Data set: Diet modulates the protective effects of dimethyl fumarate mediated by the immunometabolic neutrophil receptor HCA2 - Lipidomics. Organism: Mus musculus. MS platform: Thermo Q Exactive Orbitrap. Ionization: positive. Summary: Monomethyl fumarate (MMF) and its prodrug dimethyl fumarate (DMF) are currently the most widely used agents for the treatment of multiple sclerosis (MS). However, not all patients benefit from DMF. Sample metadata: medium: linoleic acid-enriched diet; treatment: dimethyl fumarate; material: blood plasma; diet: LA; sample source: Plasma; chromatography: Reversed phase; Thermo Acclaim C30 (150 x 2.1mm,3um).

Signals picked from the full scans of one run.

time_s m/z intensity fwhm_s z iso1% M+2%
263 908.619 2.3e5 16 2 91 -
265 793.624 1.9e6 8 1 45 14
265 602.415 1.6e6 10 1 34 -
265 431.382 8.9e5 9 1 30 -
265 489.311 8.4e5 8 1 30 -
265 536.405 8.4e5 11 1 32 -
265 466.327 6.8e5 9 1 28 -
265 511.293 6.6e5 9 - - -
265 408.306 6.6e5 9 1 19 -
265 362.301 5.4e5 9 1 28 -
265 424.280 5.2e5 9 - - -
265 564.400 4.6e5 12 1 38 -
265 266.171 3.9e5 9 - - -
265 715.151 3.5e5 11 - - -
265 510.291 3.0e5 8 - - -
265 772.646 2.6e5 12 - - -
267 710.195 2.7e6 8 1 56 34
270 700.450 4.3e5 11 1 38 -
270 584.426 3.6e5 11 - - -
270 637.489 3.0e5 9 - - -
270 468.343 2.2e5 14 - - -
271 678.468 2.5e6 12 1 40 12
275 503.327 4.9e5 14 1 29 -
275 650.482 2.7e5 8 1 34 -
276 672.462 9.1e5 13 1 39 9
276 456.403 3.9e5 11 1 29 -
276 635.474 3.6e5 16 1 47 -
276 547.291 2.9e5 14 1 29 -
282 423.307 6.9e5 8 1 29 -
282 955.587 3.5e5 8 - - -
282 694.440 3.3e5 8 1 52 -
282 525.309 2.8e5 14 - - -
282 429.209 2.8e5 6 - - -
283 546.352 4.2e6 11 1 29 4
283 437.359 1.4e6 9 1 23 -
283 720.456 1.4e6 7 1 38 13
283 487.278 9.8e5 11 1 22 -
283 698.474 9.4e5 10 1 44 11
283 459.341 8.0e5 9 1 27 -
283 727.500 6.3e5 7 - - -
283 656.470 5.7e5 7 - - -
283 705.517 4.3e5 10 1 33 -
283 950.635 4.1e5 9 1 73 -
283 742.438 2.5e5 8 - - -
283 459.247 2.3e5 9 - - -
283 455.333 2.2e5 7 - - -
285 544.337 1.1e6 11 1 30 -
285 518.321 8.4e5 11 1 30 -
285 1205.697 7.7e5 9 1 60 -
285 1227.679 6.0e5 7 1 67 -
285 542.320 4.4e5 11 1 38 -
285 389.972 3.6e5 47 - - -
285 782.567 2.4e5 16 1 66 -
285 485.263 2.3e5 11 - - -
285 453.317 2.2e5 11 - - -
285 457.959 2.2e5 21 - - -
287 790.557 8.8e5 12 1 41 -
287 812.541 5.7e5 12 1 40 -
287 780.550 2.8e5 11 - - -
287 626.414 2.6e5 11 - - -
287 708.480 2.3e5 8 - - -
289 641.462 1.1e7 8 1 38 8
289 578.417 8.8e6 12 1 33 9
289 600.399 5.8e6 8 1 31 -
289 515.310 2.8e6 8 1 32 -
289 590.357 8.4e5 8 1 30 -
289 582.388 8.0e5 9 1 30 -
289 642.370 5.7e5 8 - - -
289 541.325 4.7e5 8 - - -
289 838.556 3.7e5 13 - - -
289 657.435 3.1e5 8 - - -
289 888.554 3.0e5 15 - - -
289 836.540 3.0e5 11 - - -
289 884.364 2.8e5 25 - - -
289 831.736 2.8e5 38 - - -
289 709.449 2.6e5 12 - - -
289 844.528 2.3e5 20 - - -
289 816.573 2.3e5 15 - - -
289 892.560 2.3e5 11 - - -
289 990.379 2.3e5 25 - - -
289 875.962 2.2e5 30 - - -
291 619.480 8.2e6 12 1 33 8
291 712.412 1.5e6 8 1 35 -
291 585.351 9.4e5 8 - - -
291 660.398 9.0e5 8 - - -
291 702.212 6.8e5 10 - - -
291 534.391 6.6e5 11 - - -
291 788.542 5.6e5 21 1 49 -
291 810.525 4.1e5 13 1 44 -
291 1057.679 3.4e5 50 - - -
291 800.704 2.8e5 31 - - -
291 896.566 2.5e5 23 - - -
292 667.477 1.9e6 11 1 29 -
292 413.265 4.0e5 9 - - -
292 858.152 2.2e5 39 - - -
297 393.296 1.8e6 11 1 22 -
298 1316.728 1.7e6 9 1 65 31
298 1338.710 7.5e5 9 1 66 30
298 1333.755 4.4e5 9 1 76 -
298 818.518 2.6e5 46 - - -
300 645.494 5.1e6 16 1 41 8
300 604.431 1.7e6 10 1 36 -
300 1011.609 4.9e5 6 - - -
300 827.322 3.4e5 22 - - -
300 401.340 3.4e5 7 - - -
300 844.933 3.3e5 28 - - -
300 835.926 2.9e5 20 - - -
300 809.713 2.6e5 50 - - -
300 765.485 2.4e5 56 - - -
300 827.122 2.3e5 41 - - -
302 999.574 3.0e6 11 1 62 28
302 369.350 2.3e6 11 1 31 -
302 552.308 1.2e6 11 1 34 -
302 473.316 1.2e6 8 1 28 -
302 1006.658 1.1e6 8 1 67 -
302 1487.864 9.5e5 9 1 87 -
302 1067.561 7.5e5 11 1 61 -
302 648.458 5.4e5 14 1 43 -
302 784.213 4.9e5 8 - - -
302 681.515 4.6e5 8 - - -
302 994.619 4.5e5 11 1 70 40
302 443.101 3.2e5 11 - - -
302 1023.652 2.9e5 50 - - -
302 856.284 2.9e5 13 1 57 -
302 814.558 2.8e5 22 - - -
302 1034.658 2.6e5 43 - - -
302 792.101 2.5e5 19 - - -
302 774.491 2.5e5 29 - - -
302 495.298 2.4e5 8 - - -
302 368.423 2.2e5 11 - - -
304 511.281 1.4e6 13 1 29 -
304 1187.687 9.1e5 10 1 63 29
304 631.162 5.1e5 11 1 54 -
304 866.217 5.1e5 9 1 70 62
304 1135.549 2.9e5 11 1 73 -
304 862.545 2.9e5 36 - - -
304 809.512 2.7e5 60 - - -
304 700.232 2.6e5 9 - - -
304 893.570 2.4e5 43 - - -
304 915.576 2.3e5 40 - - -
304 1027.650 2.3e5 17 1 85 -
304 1366.557 2.3e5 11 - - -
307 579.269 7.2e5 13 1 35 -
307 647.256 6.0e5 16 1 33 -
307 878.265 3.2e5 13 - - -
307 919.582 2.9e5 45 - - -
307 774.290 2.4e5 13 - - -
307 791.901 2.4e5 30 - - -
313 621.496 8.9e5 13 1 35 -
313 389.973 3.2e5 37 - - -
313 643.478 3.1e5 9 - - -
314 934.640 6.2e6 8 1 60 19
314 939.595 5.1e6 8 1 65 25
314 955.569 4.7e6 8 1 60 25
314 633.496 1.7e6 11 1 38 8
314 665.522 6.6e5 10 1 43 -
314 980.381 5.3e5 55 - - -
314 947.362 5.1e5 50 - - -
314 655.478 5.1e5 11 1 36 -
314 990.886 4.7e5 45 2 107 -
314 674.475 4.4e5 12 1 37 -
314 968.621 3.7e5 59 - - -
314 908.573 2.7e5 42 - - -
314 886.308 2.4e5 31 2 66 -
314 1056.924 2.4e5 43 2 76 -
314 426.336 2.3e5 6 - - -
314 976.671 2.2e5 7 - - -
314 858.553 2.2e5 55 - - -
316 1024.155 4.3e5 47 - - -
316 979.627 4.2e5 63 2 157 -
316 1013.400 4.1e5 44 - - -
316 990.633 3.9e5 53 - - -
316 871.550 3.3e5 33 - - -
316 853.538 3.0e5 37 - - -
316 902.582 2.8e5 42 - - -
316 1045.919 2.8e5 31 2 88 -
316 875.556 2.7e5 46 - - -
316 1034.911 2.6e5 53 2 115 -
316 910.596 2.4e5 54 - - -
316 536.406 2.4e5 10 - - -
316 864.545 2.3e5 16 - - -
316 1138.726 2.3e5 66 - - -
316 1105.704 2.2e5 37 - - -
316 962.671 2.2e5 7 - - -
318 1002.143 5.8e5 45 - - -
318 1013.654 5.2e5 52 - - -
318 554.334 4.4e5 11 - - -
318 1001.892 4.4e5 45 - - -
318 1047.177 4.1e5 35 2 67 -
318 642.210 2.6e5 7 - - -
318 1057.175 2.5e5 39 - - -
320 592.433 6.4e5 13 1 38 -
320 722.532 5.4e5 25 1 47 -
321 564.438 1.9e6 13 1 33 -
321 566.418 1.3e6 12 1 35 -
321 700.494 8.3e5 19 1 42 -
321 991.137 5.7e5 42 - - -
321 1024.660 4.7e5 45 2 107 -
321 1035.918 4.4e5 40 2 81 -
321 1012.898 4.4e5 41 - - -
